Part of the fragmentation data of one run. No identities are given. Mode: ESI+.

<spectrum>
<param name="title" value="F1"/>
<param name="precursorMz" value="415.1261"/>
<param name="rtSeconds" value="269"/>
<productMz>343.1735 379.1488 380.1510 381.1438 415.1257</productMz>
<rel>0.008 0.073 0.011 0.016 1.000</rel>
</spectrum>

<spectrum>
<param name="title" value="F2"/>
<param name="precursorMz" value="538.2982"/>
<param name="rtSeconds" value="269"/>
<productMz>133.0858 536.2892 538.2950</productMz>
<rel>0.033 0.034 1.000</rel>
</spectrum>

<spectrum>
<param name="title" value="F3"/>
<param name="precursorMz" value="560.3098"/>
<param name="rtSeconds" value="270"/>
<productMz>111.0429 133.0861 144.0742 199.0211 387.2122 540.3165 557.3066 558.2935 560.3104</productMz>
<rel>0.010 0.010 0.010 0.013 0.021 0.014 0.027 0.016 1.000</rel>
</spectrum>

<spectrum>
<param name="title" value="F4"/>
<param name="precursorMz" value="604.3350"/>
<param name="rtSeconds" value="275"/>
<productMz>89.0569 601.8438 604.3354</productMz>
<rel>0.026 0.027 1.000</rel>
</spectrum>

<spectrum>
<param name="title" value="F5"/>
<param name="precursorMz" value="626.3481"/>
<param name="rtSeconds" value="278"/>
<productMz>331.9588 393.9727 456.9861 476.9864 477.9924 478.9911 540.0089 541.0109 542.0106 559.0204 622.0298 623.0319 624.0325 626.3476</productMz>
<rel>0.020 0.019 0.020 0.020 0.021 0.033 0.020 0.127 0.027 0.036 0.050 1.000 0.299 0.149</rel>
</spectrum>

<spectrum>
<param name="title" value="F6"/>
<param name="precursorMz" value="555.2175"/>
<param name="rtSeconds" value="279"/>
<productMz>519.2391 520.2512 555.2175</productMz>
<rel>0.091 0.019 1.000</rel>
</spectrum>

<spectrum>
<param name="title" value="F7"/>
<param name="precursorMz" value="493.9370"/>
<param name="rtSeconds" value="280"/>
<productMz>90.9774 133.0854 346.2477 474.2784 491.2471 492.2953 493.9322</productMz>
<rel>0.055 0.048 0.077 0.042 0.097 1.000 0.039</rel>
</spectrum>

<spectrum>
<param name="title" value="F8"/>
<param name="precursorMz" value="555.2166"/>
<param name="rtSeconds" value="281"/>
<productMz>519.2360 555.2151</productMz>
<rel>0.100 1.000</rel>
</spectrum>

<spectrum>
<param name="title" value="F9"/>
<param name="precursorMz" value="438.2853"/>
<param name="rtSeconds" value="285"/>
<productMz>80.9485 274.1340 274.2173 275.2183 276.2254 292.2271 293.2292 420.2763 438.2854</productMz>
<rel>0.020 0.021 0.747 0.159 0.027 0.163 0.079 0.026 1.000</rel>
</spectrum>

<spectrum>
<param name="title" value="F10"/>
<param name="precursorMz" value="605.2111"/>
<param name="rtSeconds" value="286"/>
<productMz>533.2661 569.2354 570.2381 571.2275 605.2108</productMz>
<rel>0.019 0.079 0.029 0.016 1.000</rel>
</spectrum>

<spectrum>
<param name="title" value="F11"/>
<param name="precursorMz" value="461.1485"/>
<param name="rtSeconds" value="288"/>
<productMz>112.9908 131.0025 207.0319 245.0602 285.0791 303.0900 323.0931 341.1064 342.1100 359.1134 397.1342 415.1429 416.1480 417.1474</productMz>
<rel>0.150 0.062 0.051 0.045 0.047 0.039 0.154 0.457 0.082 0.082 0.106 1.000 0.258 0.040</rel>
</spectrum>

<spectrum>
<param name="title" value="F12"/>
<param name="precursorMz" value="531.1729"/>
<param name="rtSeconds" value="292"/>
<productMz>133.0847 459.2151 495.1999 496.1945 497.1912 528.2797 531.1740</productMz>
<rel>0.024 0.031 0.105 0.037 0.038 0.025 1.000</rel>
</spectrum>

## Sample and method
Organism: Homo sapiens
Instrument: maXis
Preparation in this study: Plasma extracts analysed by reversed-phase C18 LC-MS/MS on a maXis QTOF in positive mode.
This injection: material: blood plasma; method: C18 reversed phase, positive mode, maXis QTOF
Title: ONR - Human-Plasma - QTOF
